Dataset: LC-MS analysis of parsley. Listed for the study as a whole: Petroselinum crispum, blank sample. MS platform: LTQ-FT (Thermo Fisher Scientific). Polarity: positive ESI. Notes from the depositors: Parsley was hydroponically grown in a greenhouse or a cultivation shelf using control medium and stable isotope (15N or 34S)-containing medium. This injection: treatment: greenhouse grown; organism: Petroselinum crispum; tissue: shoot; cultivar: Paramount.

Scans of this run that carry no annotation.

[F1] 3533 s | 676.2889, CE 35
high (above 33% of base peak) at m/z 529.1329 / 547.1119 / 511.2664 / 601.2723 / 658.2761.
mid (8-33%) at m/z 436.2241 / 454.2313 / 640.2510 / 408.1039 / 313.0911 / 326.1711 / 309.1527 / 657.5357.
low (below 8%) at m/z 583.4244 / 426.0998 / 429.1994 / 344.1951 / 203.2344 / 413.2982 / 493.2557 / 410.3469 / 455.1870.

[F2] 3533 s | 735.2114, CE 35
high (above 33% of base peak) at m/z 271.0614 / 519.1318.
mid (8-33%) at m/z 272.0357 / 520.1519.
low (below 8%) at m/z 649.0984 / 650.2020 / 487.1859 / 433.0880 / 475.0585 / 717.1860.

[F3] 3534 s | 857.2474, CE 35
high (above 33% of base peak) at m/z 519.0484 / 271.1112.
mid (8-33%) at m/z 839.0632.
low (below 8%) at m/z 432.9496 / 609.0066 / 501.1053.

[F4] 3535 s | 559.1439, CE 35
high (above 33% of base peak) at m/z 394.8495.
mid (8-33%) at m/z 540.2995 / 230.9043 / 541.3770 / 377.2274 / 359.1743 / 513.1452.
low (below 8%) at m/z 357.1824 / 458.7225 / 302.2404 / 347.0071 / 426.3086 / 501.2966 / 469.0080 / 397.2529 / 424.1572 / 485.1666 / 315.2258 / 334.2121 / 211.0548 / 171.1280 / 523.0529.

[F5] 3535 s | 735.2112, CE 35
high (above 33% of base peak) at m/z 271.0391 / 519.0681.
low (below 8%) at m/z 649.1876 / 433.1061 / 487.2693 / 475.1220 / 716.9866.

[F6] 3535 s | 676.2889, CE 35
high (above 33% of base peak) at m/z 529.1182 / 547.0669 / 511.2526 / 601.2781 / 658.2171.
mid (8-33%) at m/z 454.1713 / 436.1714 / 640.3646 / 313.0276 / 583.3058 / 408.2681 / 326.1612.
low (below 8%) at m/z 309.2184 / 493.2720 / 426.1859 / 455.2519 / 429.1620 / 203.2346 / 307.1821 / 657.1357 / 428.2588 / 209.9802.

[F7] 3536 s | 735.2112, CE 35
high (above 33% of base peak) at m/z 271.0807 / 272.0591 / 519.0858 / 520.1759.
low (below 8%) at m/z 650.1415 / 487.1562 / 649.1357 / 433.0167 / 434.1354 / 475.1625 / 502.2100 / 488.2732 / 313.1345.

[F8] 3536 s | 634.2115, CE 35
high (above 33% of base peak) at m/z 616.3741 / 452.7432 / 615.6334.
mid (8-33%) at m/z 308.1425 / 617.1248 / 590.2482 / 601.4434 / 605.2601.
low (below 8%) at m/z 434.9032 / 570.2410 / 440.3469 / 272.3407 / 574.2097 / 288.2786 / 273.2095 / 416.3726 / 326.8754 / 509.3619 / 255.3105 / 424.2143 / 606.4529 / 442.0579.

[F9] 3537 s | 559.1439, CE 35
high (above 33% of base peak) at m/z 395.2389 / 541.3707 / 231.0392.
mid (8-33%) at m/z 315.1094 / 485.1188 / 293.2056 / 359.0861 / 388.0878 / 376.8146 / 514.7043 / 273.0938 / 399.3257 / 531.4160 / 271.0405.
low (below 8%) at m/z 540.4080 / 396.7194 / 311.1965 / 550.3061 / 441.3210 / 509.2227 / 496.6646 / 243.1581.

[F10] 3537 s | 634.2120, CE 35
high (above 33% of base peak) at m/z 616.2143 / 615.1804 / 452.8365 / 308.1329.
mid (8-33%) at m/z 598.3862 / 472.1031 / 617.3593 / 601.9185 / 589.0584 / 271.2386 / 326.9776 / 398.9651 / 605.5079 / 508.3932 / 509.3081 / 544.3298 / 363.2939.
low (below 8%) at m/z 486.3312 / 434.9976 / 590.0628 / 451.2522 / 496.1031.

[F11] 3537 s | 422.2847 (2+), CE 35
high (above 33% of base peak) at m/z 446.2337 / 490.3137 / 402.2358 / 358.1597.
mid (8-33%) at m/z 534.2049 / 147.0504 / 341.2220 / 385.0897 / 429.1942 / 297.1183 / 380.9554 / 473.2066.
low (below 8%) at m/z 190.9935 / 336.8513 / 486.2019 / 314.1705 / 278.7457 / 253.0313 / 234.8361 / 322.8006 / 578.4911 / 469.1133.

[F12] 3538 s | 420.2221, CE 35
high (above 33% of base peak) at m/z 284.0953 / 137.0385 / 249.0962.
mid (8-33%) at m/z 230.9530 / 384.9311 / 402.2656 / 349.3292 / 248.2126 / 153.8794 / 126.9205 / 366.9591.
low (below 8%) at m/z 360.3575 / 359.2350 / 402.9437 / 376.0367 / 371.2283 / 358.2404 / 357.2189 / 263.2144 / 178.9712 / 401.4128 / 404.0476.

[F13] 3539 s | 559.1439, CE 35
high (above 33% of base peak) at m/z 395.1108 / 540.4241 / 541.2648.
mid (8-33%) at m/z 230.7980 / 228.8862 / 523.1899 / 390.2666 / 394.4492 / 492.0512 / 439.4624 / 409.6868 / 295.1091 / 358.3203 / 427.1092 / 353.2408 / 477.8809 / 211.1794 / 451.5087 / 506.4611 / 366.1453 / 502.3719 / 376.3931.

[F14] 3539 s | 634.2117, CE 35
high (above 33% of base peak) at m/z 452.5005 / 616.1766 / 615.2780 / 307.9274 / 270.8836.
mid (8-33%) at m/z 617.1255 / 379.2802 / 547.2906 / 288.9652 / 530.5364 / 507.9827 / 509.0757 / 291.1017 / 611.8744 / 598.1533 / 453.2957 / 532.1359 / 399.0913 / 571.2471 / 606.3381 / 572.4243 / 416.4837.

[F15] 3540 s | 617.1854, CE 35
high (above 33% of base peak) at m/z 599.1279 / 573.2650 / 585.5062.
mid (8-33%) at m/z 581.1918 / 598.2325 / 592.1573 / 600.1721.
low (below 8%) at m/z 531.2828 / 499.4892 / 589.2217 / 525.5424 / 569.2542 / 404.9857 / 469.7579 / 555.3618 / 584.5652 / 315.1803 / 462.3563 / 317.2931 / 363.1142 / 547.2661 / 526.5103.

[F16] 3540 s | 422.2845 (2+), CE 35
high (above 33% of base peak) at m/z 446.1771 / 490.2739 / 402.3349 / 534.3729 / 358.2863.
mid (8-33%) at m/z 147.0764 / 429.2122 / 341.0835 / 385.1759 / 314.1912 / 380.9074 / 297.0162 / 190.8484 / 337.0379 / 578.3963.
low (below 8%) at m/z 473.2589 / 253.2451 / 293.0473 / 486.4256 / 278.8988 / 442.1054 / 404.3969.

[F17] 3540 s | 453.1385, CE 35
high (above 33% of base peak) at m/z 147.0469 / 351.1263 / 435.2058.
mid (8-33%) at m/z 231.1398 / 291.1336 / 255.1540 / 309.0505 / 271.0677.
low (below 8%) at m/z 417.1358 / 252.8862 / 165.0233 / 365.3017 / 273.1110 / 204.8623 / 289.0522 / 234.9817 / 393.2691 / 409.4284 / 314.7825 / 163.0283 / 209.1852 / 169.0415.

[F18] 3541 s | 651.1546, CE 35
high (above 33% of base peak) at m/z 270.9991 / 519.1234.
low (below 8%) at m/z 433.1766 / 565.1165 / 475.1298 / 403.1755.

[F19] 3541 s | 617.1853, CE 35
high (above 33% of base peak) at m/z 599.2468 / 573.3068 / 585.3575.
mid (8-33%) at m/z 571.1131 / 572.3405 / 313.2768 / 581.2935 / 598.0204 / 315.1878 / 524.4097 / 543.1926.
low (below 8%) at m/z 527.2029 / 569.7471 / 541.7827 / 605.3754 / 503.1078 / 463.9456 / 582.0417 / 609.3677 / 556.3768 / 455.2401 / 405.1306.

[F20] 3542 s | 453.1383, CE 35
high (above 33% of base peak) at m/z 146.9282 / 351.0753.
mid (8-33%) at m/z 435.2815 / 291.1643 / 309.1574 / 230.9204 / 255.0584.
low (below 8%) at m/z 270.9124 / 417.0214 / 399.1110 / 409.1776 / 391.1284 / 273.0991 / 186.9892 / 393.1090 / 169.1107 / 252.9713 / 204.9478 / 323.2940 / 145.0414 / 190.9953.

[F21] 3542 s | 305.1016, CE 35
high (above 33% of base peak) at m/z 202.9729.

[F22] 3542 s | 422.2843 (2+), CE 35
high (above 33% of base peak) at m/z 446.2730 / 490.2878 / 402.1750 / 534.3043 / 358.2464 / 147.0489.
mid (8-33%) at m/z 578.3810 / 314.2533 / 385.1949 / 429.3077 / 341.2322 / 190.8371.
low (below 8%) at m/z 253.1549 / 473.2830 / 297.1056 / 234.8735 / 270.1051 / 404.4402 / 292.9554 / 322.8071 / 337.0052 / 486.4673.

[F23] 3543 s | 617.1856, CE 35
high (above 33% of base peak) at m/z 599.2504 / 573.0273.
mid (8-33%) at m/z 598.2364 / 585.4946 / 584.2056 / 285.1271 / 470.4737 / 556.2679 / 608.3750 / 573.6820 / 581.1876 / 529.5050 / 531.0946 / 596.2114.
low (below 8%) at m/z 589.1497 / 540.3039 / 469.4929 / 580.5137 / 485.3823 / 483.1651 / 557.3502 / 448.4158.

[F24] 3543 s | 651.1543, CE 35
high (above 33% of base peak) at m/z 271.0886 / 519.0880.
low (below 8%) at m/z 433.0383 / 565.1258 / 475.2935 / 403.1210.

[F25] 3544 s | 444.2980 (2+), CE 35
high (above 33% of base peak) at m/z 490.3027 / 534.3596 / 402.2015 / 429.2692 / 147.0677.
mid (8-33%) at m/z 358.2325 / 427.1020 / 385.2248 / 578.3237 / 341.2449 / 473.2452 / 174.9669 / 530.4019 / 322.9618 / 191.1004.
low (below 8%) at m/z 234.9174 / 424.8991 / 253.2716 / 265.0830 / 428.6457 / 131.0638 / 425.7520.

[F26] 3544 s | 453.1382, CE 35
high (above 33% of base peak) at m/z 147.0526.
mid (8-33%) at m/z 351.0534 / 435.1253 / 309.1731 / 291.0749 / 255.1585 / 417.1101 / 271.1236.
low (below 8%) at m/z 231.1233 / 253.1087 / 393.2176 / 407.4084 / 288.9618 / 144.9390 / 399.0600 / 365.2451 / 165.0459 / 394.3843 / 235.0457 / 395.2723 / 273.1225 / 367.0783.

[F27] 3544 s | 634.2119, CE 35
high (above 33% of base peak) at m/z 617.2675 / 591.1621 / 503.1685.
mid (8-33%) at m/z 602.2796 / 271.0668 / 255.1781 / 453.3550 / 450.0283 / 524.0517 / 612.3613 / 599.3027 / 618.2795 / 482.4064 / 519.0739 / 595.3676 / 422.2120 / 607.1441 / 616.6547 / 510.5414 / 545.1247 / 288.9435 / 370.2119.

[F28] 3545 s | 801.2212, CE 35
high (above 33% of base peak) at m/z 301.0301.
mid (8-33%) at m/z 286.0465.

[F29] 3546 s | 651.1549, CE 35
high (above 33% of base peak) at m/z 271.0463 / 519.0989.
low (below 8%) at m/z 565.0024 / 433.1125 / 475.1592 / 403.2470.

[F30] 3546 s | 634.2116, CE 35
high (above 33% of base peak) at m/z 617.3803.
mid (8-33%) at m/z 254.9182 / 503.2414 / 616.6889 / 271.0632 / 575.2078 / 488.1519 / 456.3568 / 289.0674 / 454.2382 / 591.4071 / 553.9394 / 308.1940 / 611.6274 / 453.1162.
low (below 8%) at m/z 475.4070 / 231.1635 / 300.9058 / 501.0480 / 581.4006 / 318.9689 / 421.3254.

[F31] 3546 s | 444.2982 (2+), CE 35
high (above 33% of base peak) at m/z 490.3059 / 534.3129 / 402.2022 / 429.1045 / 146.9462.
mid (8-33%) at m/z 578.2458 / 385.2131 / 427.2740 / 358.2162 / 341.2141 / 175.0816 / 190.8283 / 473.2536 / 426.1678 / 234.8916.
low (below 8%) at m/z 130.9990 / 297.1124 / 264.9763 / 517.2706 / 278.9400 / 425.1141 / 380.9821.

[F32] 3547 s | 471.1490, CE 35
high (above 33% of base peak) at m/z 453.1080.
mid (8-33%) at m/z 397.0213 / 301.2400 / 311.2167 / 443.1361 / 333.1652 / 435.2453 / 286.1915 / 373.2176 / 416.4806 / 271.1273.
low (below 8%) at m/z 434.3099 / 355.2889 / 267.0760 / 405.3532 / 352.8783 / 346.7733 / 427.7277 / 439.1194 / 241.2582 / 443.8438 / 190.9787.

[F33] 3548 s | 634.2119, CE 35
high (above 33% of base peak) at m/z 617.2111 / 591.0085.
mid (8-33%) at m/z 271.1913 / 549.1389 / 503.1310 / 501.1937 / 547.3334 / 599.5258 / 235.0973 / 452.4349 / 455.4617 / 301.0133 / 273.1754 / 569.3376 / 407.4962 / 328.1648 / 454.0037.
low (below 8%) at m/z 362.1685 / 511.1115 / 254.8766 / 618.6255 / 573.5836.

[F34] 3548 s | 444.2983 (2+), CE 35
high (above 33% of base peak) at m/z 490.2119 / 534.3854 / 402.3124 / 147.0074 / 427.1673 / 429.1931.
mid (8-33%) at m/z 385.1037 / 578.3798 / 426.4128 / 358.3741 / 174.9231 / 322.8748 / 530.3835 / 472.9785 / 234.9701 / 341.1796 / 190.8171 / 131.0238.
low (below 8%) at m/z 297.1174 / 357.7578 / 253.0721 / 314.2283.

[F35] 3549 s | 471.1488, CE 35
high (above 33% of base peak) at m/z 453.0971 / 452.3485 / 413.2674 / 293.2104 / 462.3527 / 175.1135 / 265.3040 / 369.1578 / 397.0692 / 309.2494 / 339.1396 / 385.1503 / 425.1488 / 455.3303 / 435.3694.
mid (8-33%) at m/z 379.2980 / 310.8124 / 400.2521 / 407.4618 / 263.7425 / 255.1339 / 340.1727.

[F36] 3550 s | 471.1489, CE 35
high (above 33% of base peak) at m/z 453.3386 / 410.9779 / 138.0577 / 452.6899.
mid (8-33%) at m/z 435.4940 / 436.1304 / 167.2056 / 326.2601 / 389.3766 / 409.2646 / 283.7683 / 163.0855 / 302.9965 / 262.8865 / 327.2793 / 341.1870 / 401.0381 / 397.3009 / 217.9727 / 253.2692 / 357.2965 / 425.4793.

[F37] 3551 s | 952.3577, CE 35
high (above 33% of base peak) at m/z 831.9295 / 801.0693 / 934.6796 / 915.4243 / 899.3593 / 886.4269 / 935.3476 / 299.0309 / 520.7896 / 923.5732 / 776.4943 / 271.1936 / 417.1885.
mid (8-33%) at m/z 705.1182 / 301.9687 / 622.2667.

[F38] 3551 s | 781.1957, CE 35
high (above 33% of base peak) at m/z 519.0955 / 271.0944.
low (below 8%) at m/z 533.2323 / 433.1967 / 695.0855 / 475.0423 / 245.0952 / 501.0919.

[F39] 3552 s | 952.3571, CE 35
high (above 33% of base peak) at m/z 301.1984 / 934.3853 / 577.2588 / 918.8970 / 490.9810.
mid (8-33%) at m/z 838.1213 / 649.6225 / 519.9164.
low (below 8%) at m/z 592.0040.

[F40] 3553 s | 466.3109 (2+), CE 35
high (above 33% of base peak) at m/z 490.2757 / 446.2647 / 534.2832 / 578.3390 / 402.2681.
mid (8-33%) at m/z 147.0398 / 473.2010 / 358.3240 / 385.2709 / 429.3195 / 341.3007 / 530.2830 / 622.2981 / 517.1895.
low (below 8%) at m/z 425.1259 / 486.2559 / 308.9591 / 448.5177 / 574.4368 / 278.9487 / 190.7986 / 176.9471.

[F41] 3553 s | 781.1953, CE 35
high (above 33% of base peak) at m/z 519.1757 / 271.0324.
mid (8-33%) at m/z 433.1099.
low (below 8%) at m/z 533.2333 / 475.0463 / 695.0439 / 245.0896 / 763.2507.

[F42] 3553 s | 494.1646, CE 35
high (above 33% of base peak) at m/z 330.1056 / 348.2285.
mid (8-33%) at m/z 186.0685 / 268.1913 / 312.1693 / 168.0734.
low (below 8%) at m/z 476.1858 / 350.1175 / 432.0285 / 294.1282 / 286.1222 / 156.0952 / 270.2625 / 288.3085 / 147.0170 / 209.0416 / 186.8964 / 150.0076 / 204.8798 / 374.2003 / 475.4946 / 250.0719.

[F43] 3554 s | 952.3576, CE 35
high (above 33% of base peak) at m/z 934.3174 / 343.7278 / 656.7573 / 519.0220 / 520.0789 / 790.4392 / 899.4716 / 601.3826.
mid (8-33%) at m/z 447.1951 / 893.6333 / 801.1021 / 557.4468.

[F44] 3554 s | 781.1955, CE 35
high (above 33% of base peak) at m/z 519.1211 / 271.0909.
low (below 8%) at m/z 433.0447 / 533.2689 / 475.1514 / 695.0394 / 313.0084 / 762.7471 / 245.1079.

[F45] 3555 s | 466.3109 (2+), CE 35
high (above 33% of base peak) at m/z 490.3111 / 534.2935 / 446.2483 / 578.3732 / 402.2379.
mid (8-33%) at m/z 473.3331 / 358.1990 / 622.3105 / 147.0240 / 385.1125 / 429.1923.
low (below 8%) at m/z 380.9914 / 486.1458 / 234.8935 / 190.8127 / 448.3470 / 341.1562 / 336.9514 / 530.0865 / 517.2513 / 561.2529 / 367.1142.

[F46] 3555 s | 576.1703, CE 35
high (above 33% of base peak) at m/z 395.0829.
mid (8-33%) at m/z 557.3379 / 558.1918 / 438.2543 / 394.4743.
low (below 8%) at m/z 255.2885 / 559.0822 / 358.9186 / 341.0268 / 436.2477 / 547.5460 / 411.4390 / 315.0377 / 530.8331 / 366.2776 / 519.3615 / 541.2167 / 475.4077 / 309.2479 / 223.0496 / 395.6836 / 310.2922.

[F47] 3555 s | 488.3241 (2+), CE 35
high (above 33% of base peak) at m/z 534.3238 / 446.2821 / 578.3323.
mid (8-33%) at m/z 473.1879 / 402.1576 / 147.0564 / 429.2451 / 471.2642 / 622.2740 / 385.1357 / 517.2169.
low (below 8%) at m/z 264.8577 / 470.2513 / 309.1611 / 175.0182 / 561.2902 / 425.0092 / 478.7907 / 234.9472 / 190.7556 / 177.0787 / 297.1196.

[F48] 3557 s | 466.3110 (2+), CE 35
high (above 33% of base peak) at m/z 446.2356 / 490.2951 / 534.3096 / 578.2673 / 402.3886.
mid (8-33%) at m/z 147.0178 / 622.3092 / 358.2730 / 341.1175 / 429.2781 / 517.1233 / 253.2491 / 385.2146 / 473.0070.
low (below 8%) at m/z 191.0521 / 448.3940 / 574.3307 / 314.1576 / 530.3456 / 258.5223 / 265.1876 / 666.4918.

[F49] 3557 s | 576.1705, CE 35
high (above 33% of base peak) at m/z 394.9901.
mid (8-33%) at m/z 558.4247 / 557.3367 / 438.3120.
low (below 8%) at m/z 552.1347 / 375.1630 / 566.7829 / 358.9476 / 541.3698 / 439.3197 / 501.3080 / 455.0142 / 526.9904 / 518.3365 / 283.3116 / 338.7593 / 471.4465 / 539.9052 / 530.4146 / 547.1287 / 466.2549 / 310.8389.

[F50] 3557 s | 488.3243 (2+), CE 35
high (above 33% of base peak) at m/z 534.2625 / 446.3370 / 578.3862 / 473.2111.
mid (8-33%) at m/z 147.0322 / 622.4354 / 402.2879 / 429.1596 / 471.0992 / 385.2515 / 517.1447 / 191.0459 / 341.1445 / 358.2748.
low (below 8%) at m/z 175.1884 / 470.1346 / 420.7707 / 366.9996 / 666.3333 / 469.0428 / 265.1266 / 322.9640.

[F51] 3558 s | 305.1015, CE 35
high (above 33% of base peak) at m/z 203.0039.

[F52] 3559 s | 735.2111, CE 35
high (above 33% of base peak) at m/z 271.0428 / 519.0159.
low (below 8%) at m/z 487.1373.

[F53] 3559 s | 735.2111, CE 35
high (above 33% of base peak) at m/z 271.0955 / 272.0609.
mid (8-33%) at m/z 518.9939 / 520.0773.
low (below 8%) at m/z 487.1144 / 488.0813.

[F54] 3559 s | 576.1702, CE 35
high (above 33% of base peak) at m/z 394.9685.
mid (8-33%) at m/z 558.1538 / 557.1331.
low (below 8%) at m/z 438.2985 / 559.1525 / 165.0600 / 566.2885 / 553.3099 / 255.0439 / 539.1021 / 231.1262 / 370.2953 / 443.0327 / 436.1464 / 209.0112 / 532.5086 / 395.8510 / 547.3112 / 359.0176.

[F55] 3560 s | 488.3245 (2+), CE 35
high (above 33% of base peak) at m/z 534.2566 / 446.2263 / 578.3395 / 473.2327 / 147.0058.
mid (8-33%) at m/z 622.3887 / 402.2360 / 471.2033 / 385.1704 / 429.1365 / 517.2521 / 190.8900 / 470.4332 / 341.2570 / 358.2167 / 265.0689.
low (below 8%) at m/z 297.2476 / 175.0149 / 666.2936 / 530.1158 / 308.9896 / 322.8259.

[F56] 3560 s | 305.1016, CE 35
high (above 33% of base peak) at m/z 203.0033.

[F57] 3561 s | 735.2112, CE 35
high (above 33% of base peak) at m/z 271.0471.
mid (8-33%) at m/z 519.1320.
low (below 8%) at m/z 487.1902.

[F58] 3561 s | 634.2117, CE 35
high (above 33% of base peak) at m/z 616.2719 / 615.5293.
mid (8-33%) at m/z 452.9920 / 590.1535 / 586.2391 / 469.8456 / 587.9938 / 606.4423 / 478.2231 / 572.2407 / 445.8837 / 599.0524.
low (below 8%) at m/z 451.8328 / 382.2307 / 267.1031 / 363.8488 / 230.9604 / 416.8961 / 203.1746 / 609.6274 / 428.3768 / 491.4020.

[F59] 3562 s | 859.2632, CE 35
high (above 33% of base peak) at m/z 519.0627 / 271.0770.
low (below 8%) at m/z 433.1936 / 611.2067 / 841.0840 / 520.1174.

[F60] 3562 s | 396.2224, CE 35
high (above 33% of base peak) at m/z 361.0289 / 230.9629 / 342.9794.
mid (8-33%) at m/z 147.1164 / 360.2180 / 148.0439 / 248.9699 / 126.9582 / 378.2144.
low (below 8%) at m/z 213.0181 / 379.3045 / 238.9691 / 292.1568 / 265.9583 / 326.0219.

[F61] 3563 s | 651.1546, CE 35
high (above 33% of base peak) at m/z 271.0686 / 272.0279 / 520.1498 / 519.2225.
low (below 8%) at m/z 566.1179 / 434.2175 / 433.1593 / 502.2403 / 565.0906 / 404.1286 / 634.1829 / 476.2376.

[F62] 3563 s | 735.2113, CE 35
high (above 33% of base peak) at m/z 271.0450 / 272.1725.
mid (8-33%) at m/z 520.1776 / 519.0071.
low (below 8%) at m/z 488.1709 / 487.1655.

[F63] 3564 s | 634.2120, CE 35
high (above 33% of base peak) at m/z 616.4943 / 601.0150.
mid (8-33%) at m/z 452.5220 / 615.4858 / 545.6733 / 271.0033 / 386.2617 / 502.0820 / 308.1219 / 417.0743 / 509.3253 / 495.3992 / 581.0232 / 496.1110 / 572.3983 / 286.9838 / 598.4025 / 453.3022 / 447.2099 / 330.3590 / 499.3455 / 541.4144.
